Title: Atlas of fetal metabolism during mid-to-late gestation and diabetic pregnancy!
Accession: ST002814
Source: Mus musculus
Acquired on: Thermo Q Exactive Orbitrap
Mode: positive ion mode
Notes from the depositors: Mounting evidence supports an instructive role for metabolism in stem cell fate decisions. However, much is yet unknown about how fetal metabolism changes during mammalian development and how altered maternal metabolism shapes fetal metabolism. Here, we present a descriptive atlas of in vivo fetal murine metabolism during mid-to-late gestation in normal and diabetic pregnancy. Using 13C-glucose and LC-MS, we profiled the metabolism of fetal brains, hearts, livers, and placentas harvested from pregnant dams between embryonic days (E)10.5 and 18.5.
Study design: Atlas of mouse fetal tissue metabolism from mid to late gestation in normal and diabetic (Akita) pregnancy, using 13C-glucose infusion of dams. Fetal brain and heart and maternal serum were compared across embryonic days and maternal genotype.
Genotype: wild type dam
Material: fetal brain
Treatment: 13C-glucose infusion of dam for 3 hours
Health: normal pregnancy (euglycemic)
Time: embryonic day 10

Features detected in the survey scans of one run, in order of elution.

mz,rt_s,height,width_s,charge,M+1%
225.0521,728,1.6e4,27,-,-
402.1639,728,1.2e4,17,-,-
369.0554,728,1.1e4,27,-,-
285.0688,728,1.1e4,27,-,-
173.1092,728,9.1e3,31,-,-
283.0360,728,9.1e3,24,-,-
423.1821,728,9.1e3,20,-,-
315.0382,728,8.3e3,20,-,-
382.1997,728,8.1e3,27,-,-
112.0759,728,7.9e3,37,-,-
211.0722,728,7.6e3,20,-,-
250.1009,728,7.0e3,17,-,-
380.1698,728,6.3e3,27,-,-
311.0225,728,6.1e3,17,-,-
188.9576,728,5.1e3,143,-,-
156.1383,728,4.2e3,24,-,-
147.0655,731,1.0e5,24,-,-
147.0877,731,2.5e4,27,-,-
147.1230,731,1.5e4,24,-,-
128.0706,731,8.7e3,448,-,-
447.0316,731,8.1e3,20,-,-
150.0760,731,6.5e3,125,-,-
153.0505,731,6.2e3,140,-,-
247.0429,731,5.8e3,20,-,-
173.1363,731,5.5e3,318,-,-
142.1226,731,5.4e3,154,-,-
216.1956,731,4.6e3,31,-,-
147.1247,735,1.2e4,17,-,-
82.0143,735,1.0e4,72,-,-
147.1393,735,9.9e3,24,-,-
138.0661,735,6.3e3,329,-,-
150.0265,735,6.2e3,350,-,-
221.0738,735,5.0e3,97,-,-
134.0448,735,4.9e3,48,-,-
127.0754,735,4.8e3,17,-,-
166.0497,735,4.7e3,69,-,-
212.0132,738,6.2e4,97,-,-
468.1814,738,2.6e4,17,-,-
212.1154,738,1.6e4,31,-,-
360.0320,738,1.4e4,17,-,-
212.0720,738,1.2e4,65,-,-
370.2328,738,5.8e3,182,-,-
112.0508,738,5.1e3,105,-,-
344.0580,741,1.5e5,21,1,14
366.0399,741,2.8e4,21,-,-
304.0654,741,1.2e4,17,-,-
555.1464,741,8.8e3,13,-,-
401.0496,741,8.7e3,17,-,-
385.0720,741,8.3e3,13,-,-
407.0539,741,7.4e3,13,-,-
226.1796,741,5.2e3,80,-,-
123.0404,748,1.1e5,378,1,12
212.1781,748,5.3e4,66,-,-
175.1010,748,1.5e4,31,-,-
212.1235,748,1.2e4,17,-,-
384.2201,748,5.0e3,73,-,-
140.9589,748,4.3e3,27,-,-
157.0284,752,1.1e4,395,-,-
295.9723,752,6.3e3,92,-,-
246.2425,752,6.1e3,170,-,-
250.1797,752,5.8e3,270,-,-
240.9246,752,5.5e3,77,-,-
190.9572,752,5.4e3,312,-,-
91.0543,752,5.4e3,119,-,-
331.1728,752,5.1e3,56,-,-
175.0573,755,1.1e5,24,-,-
175.1104,755,6.6e4,21,-,-
97.9917,755,3.5e4,418,-,-
175.1078,755,2.7e4,14,-,-
175.0868,755,2.1e4,21,-,-
238.1143,755,2.0e4,27,-,-
70.0651,755,1.9e4,27,-,-
175.1524,755,1.9e4,31,-,-
178.1287,755,1.8e4,24,-,-
274.0564,755,1.5e4,224,-,-
322.9094,755,1.3e4,102,-,-
254.0918,755,1.3e4,24,-,-
118.0504,755,7.7e3,220,-,-
185.1170,755,7.3e3,381,-,-
320.9684,755,6.6e3,98,-,-
320.9270,755,6.4e3,28,-,-
220.1773,755,5.9e3,94,-,-
191.1275,755,5.7e3,272,-,-
100.0397,755,5.4e3,213,-,-
321.9128,755,5.4e3,95,-,-
177.9572,755,5.1e3,38,-,-
288.2526,755,4.3e3,52,-,-
139.0178,759,1.4e5,422,1,5
197.1007,759,1.0e5,27,1,9
158.0923,759,5.2e4,27,-,-
180.0442,759,4.2e4,384,-,-
219.0825,759,2.7e4,24,-,-
386.2059,759,2.4e4,27,-,-
163.0327,759,1.9e4,322,-,-
219.1083,759,1.4e4,21,-,-
295.0770,759,1.1e4,17,-,-
130.0974,759,8.7e3,27,-,-
253.0958,759,7.7e3,21,-,-
186.1122,759,7.1e3,402,-,-
190.1438,759,6.6e3,17,-,-
180.1016,759,6.6e3,175,-,-
164.1281,759,5.9e3,38,-,-
213.0744,759,5.9e3,17,-,-
193.9881,759,5.8e3,45,-,-
213.1233,759,5.6e3,27,-,-
303.9566,759,5.5e3,14,-,-
198.0969,759,5.4e3,27,-,-
167.0338,759,4.9e3,31,-,-
315.1487,759,4.9e3,34,-,-
196.0392,759,4.5e3,196,-,-
213.0157,759,4.4e3,45,-,-
161.0959,759,4.4e3,38,-,-
245.1492,759,4.4e3,31,-,-
175.1812,762,8.5e4,31,1,6
175.1250,762,3.3e4,27,-,-
165.0673,762,2.0e4,311,-,-
275.0904,762,1.9e4,287,-,-
396.9153,762,1.6e4,91,-,-
237.0807,762,1.1e4,24,-,-
392.2866,762,7.6e3,409,-,-
312.9996,762,7.5e3,206,-,-
256.1748,762,6.8e3,374,-,-
421.3210,762,6.6e3,412,-,-
324.8982,762,5.8e3,45,-,-
341.9411,762,5.7e3,74,-,-
178.9860,762,5.4e3,172,-,-
124.0437,762,5.4e3,74,-,-
200.1643,762,5.2e3,99,-,-
394.1884,762,5.2e3,38,-,-
187.1075,762,4.8e3,148,-,-
198.9054,762,4.2e3,38,-,-
175.1428,766,6.4e4,24,-,-
166.0643,766,2.6e4,367,-,-
175.1345,766,1.7e4,31,-,-
125.0379,766,1.5e4,374,-,-
400.8867,766,1.5e4,95,-,-
313.9826,766,1.3e4,109,-,-
391.9598,766,1.3e4,108,-,-
304.9908,766,7.1e3,98,-,-
402.8754,766,6.0e3,59,-,-
331.0015,766,4.8e3,165,-,-
197.1533,766,4.6e3,35,-,-
167.0469,766,4.6e3,74,-,-
182.1174,766,4.4e3,17,-,-
175.0586,769,5.8e4,24,-,-
244.9324,769,8.4e3,144,-,-
171.0534,769,5.5e3,87,-,-
193.0016,769,4.3e3,64,-,-
434.0375,769,4.1e3,21,-,-
212.0638,772,3.9e4,17,-,-
212.1387,772,1.4e4,80,-,-
318.9377,772,1.1e4,116,-,-
302.9163,772,6.3e3,80,-,-
280.9345,772,5.5e3,45,-,-
257.1492,776,1.4e4,39,-,-
165.0704,776,8.3e3,360,-,-
270.1805,776,5.8e3,176,-,-
262.9065,776,4.0e3,53,-,-
197.0085,779,1.4e4,214,-,-
179.0274,779,8.2e3,217,-,-
380.8936,779,5.7e3,73,-,-
157.0858,779,5.3e3,224,-,-
211.1166,779,4.9e3,22,-,-
188.9576,779,4.6e3,53,-,-
199.0145,779,4.3e3,57,-,-
144.1129,783,6.2e3,28,-,-
336.9142,783,6.1e3,18,-,-
300.9277,783,3.9e3,25,-,-
212.0810,786,1.9e4,127,-,-
212.1191,786,1.1e4,25,-,-
190.1316,786,9.5e3,28,-,-
342.2012,786,7.2e3,124,-,-
185.1536,786,5.3e3,158,-,-
399.8900,786,3.8e3,28,-,-
104.0593,790,6.2e3,99,-,-
188.0917,790,4.6e3,165,-,-
379.8986,790,3.6e3,43,-,-
277.0944,794,9.2e3,176,-,-
399.1436,794,4.6e3,57,-,-
213.1848,794,3.9e3,43,-,-
212.1302,797,4.4e4,46,-,-
118.0907,801,4.1e3,39,-,-
179.9904,801,3.4e3,39,-,-
121.9731,804,4.9e3,78,-,-
217.0817,804,4.2e3,85,-,-
156.9905,804,4.1e3,25,-,-
180.0616,808,1.0e4,276,-,-
143.0483,808,6.7e3,231,-,-
223.9857,808,5.5e3,203,-,-
190.1437,808,4.2e3,28,-,-
212.1757,812,5.1e4,43,-,-
141.0508,812,4.2e4,363,-,-
104.0990,812,7.8e3,224,-,-
171.1717,812,6.0e3,124,-,-
225.0199,812,4.8e3,141,-,-
204.1595,812,4.2e3,81,-,-
112.0508,812,3.7e3,36,-,-
324.8982,815,4.0e3,22,-,-
194.0979,815,3.8e3,18,-,-
147.1683,815,3.7e3,18,-,-
